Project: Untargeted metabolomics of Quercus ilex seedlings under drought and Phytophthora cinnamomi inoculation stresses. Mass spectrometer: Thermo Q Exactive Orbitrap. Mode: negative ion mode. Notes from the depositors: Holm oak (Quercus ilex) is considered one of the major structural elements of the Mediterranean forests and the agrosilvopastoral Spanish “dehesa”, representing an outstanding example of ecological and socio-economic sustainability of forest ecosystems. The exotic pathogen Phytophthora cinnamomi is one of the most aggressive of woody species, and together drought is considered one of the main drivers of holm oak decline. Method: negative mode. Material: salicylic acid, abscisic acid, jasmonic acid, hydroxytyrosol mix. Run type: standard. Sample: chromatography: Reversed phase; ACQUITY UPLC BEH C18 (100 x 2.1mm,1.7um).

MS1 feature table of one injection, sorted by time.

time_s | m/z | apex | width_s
842 | 132.8679 | 8.1e4 | 5
843 | 75.0087 | 6.9e5 | 47
843 | 113.5716 | 9.7e4 | 10
843 | 173.0818 | 8.5e4 | 14
844 | 113.0250 | 5.5e5 | 6
844 | 193.0602 | 1.1e5 | 37
846 | 89.0243 | 1.3e6 | 9
846 | 109.0294 | 1.2e6 | 14
847 | 300.8812 | 8.6e4 | 39
847 | 169.9072 | 1.0e5 | 13
848 | 241.8605 | 8.7e4 | 9
849 | 113.5565 | 4.5e5 | 10
849 | 97.4239 | 1.9e5 | 14
849 | 96.5190 | 1.9e5 | 7
849 | 616.6818 | 9.2e4 | 18
850 | 412.8709 | 9.0e4 | 14
852 | 112.4050 | 1.1e5 | 21
852 | 91.4607 | 1.5e5 | 6
852 | 218.9144 | 9.2e4 | 39
853 | 414.8301 | 8.9e4 | 26
855 | 253.0928 | 8.1e4 | 36
856 | 208.9309 | 1.0e5 | 10
856 | 431.1919 | 9.1e4 | 52
856 | 362.8867 | 8.8e4 | 6
857 | 112.4183 | 4.5e5 | 13
857 | 113.5572 | 4.4e5 | 4
857 | 456.7992 | 9.0e4 | 19
857 | 554.8229 | 8.7e4 | 42
857 | 360.8977 | 8.5e4 | 26
857 | 199.8992 | 8.2e4 | 26
858 | 113.0115 | 1.4e5 | 28
859 | 283.0071 | 1.0e5 | 28
859 | 116.9241 | 9.1e4 | 7
860 | 112.4203 | 3.0e5 | 3
860 | 313.8498 | 9.7e4 | 14
862 | 89.0244 | 1.2e6 | 8
863 | 112.9989 | 2.0e5 | 19
863 | 112.9592 | 1.1e5 | 27
864 | 118.9266 | 3.9e5 | 6
864 | 112.8189 | 2.2e5 | 13
864 | 180.9220 | 8.8e4 | 4
864 | 124.0119 | 8.7e4 | 13
865 | 112.4177 | 3.5e5 | 11
865 | 109.0293 | 9.1e5 | 13
866 | 75.0087 | 6.1e5 | 7
866 | 112.4046 | 1.3e5 | 16
866 | 96.9775 | 8.4e4 | 15
867 | 485.7863 | 8.7e4 | 15
868 | 113.5716 | 1.0e5 | 9
868 | 293.8713 | 8.1e4 | 29
869 | 428.8467 | 8.8e4 | 38
870 | 240.9026 | 1.1e5 | 7
871 | 118.9266 | 3.8e5 | 8
872 | 112.9967 | 1.6e5 | 11
872 | 113.1533 | 1.5e5 | 13
873 | 89.0244 | 1.1e6 | 7
874 | 109.0294 | 9.9e5 | 11
874 | 98.9737 | 8.2e5 | 6
874 | 193.0504 | 1.0e5 | 14
874 | 116.9241 | 9.5e4 | 11
874 | 350.8579 | 8.8e4 | 5
875 | 75.0087 | 6.0e5 | 7
875 | 112.9640 | 8.7e4 | 4
876 | 113.0118 | 1.2e5 | 19
876 | 112.9596 | 1.0e5 | 19
877 | 98.9737 | 7.5e5 | 7
878 | 226.9665 | 8.5e4 | 15
879 | 113.1224 | 1.1e5 | 15
879 | 222.9155 | 1.0e5 | 36
879 | 113.9852 | 8.2e4 | 6
879 | 89.0244 | 1.1e6 | 10
879 | 116.9325 | 1.1e5 | 7
880 | 215.0327 | 9.3e4 | 31
881 | 238.9124 | 1.7e5 | 55
883 | 109.0294 | 8.0e5 | 8
883 | 75.0087 | 5.9e5 | 10
883 | 112.4196 | 3.4e5 | 13
883 | 112.9465 | 2.6e5 | 19
884 | 112.4207 | 2.5e5 | 7
886 | 113.5565 | 4.3e5 | 21
887 | 118.9266 | 4.3e5 | 9
887 | 275.8527 | 8.3e4 | 11
891 | 75.0087 | 5.5e5 | 5
894 | 98.9737 | 7.9e5 | 13
894 | 113.5571 | 4.5e5 | 7
895 | 89.0243 | 9.0e5 | 6
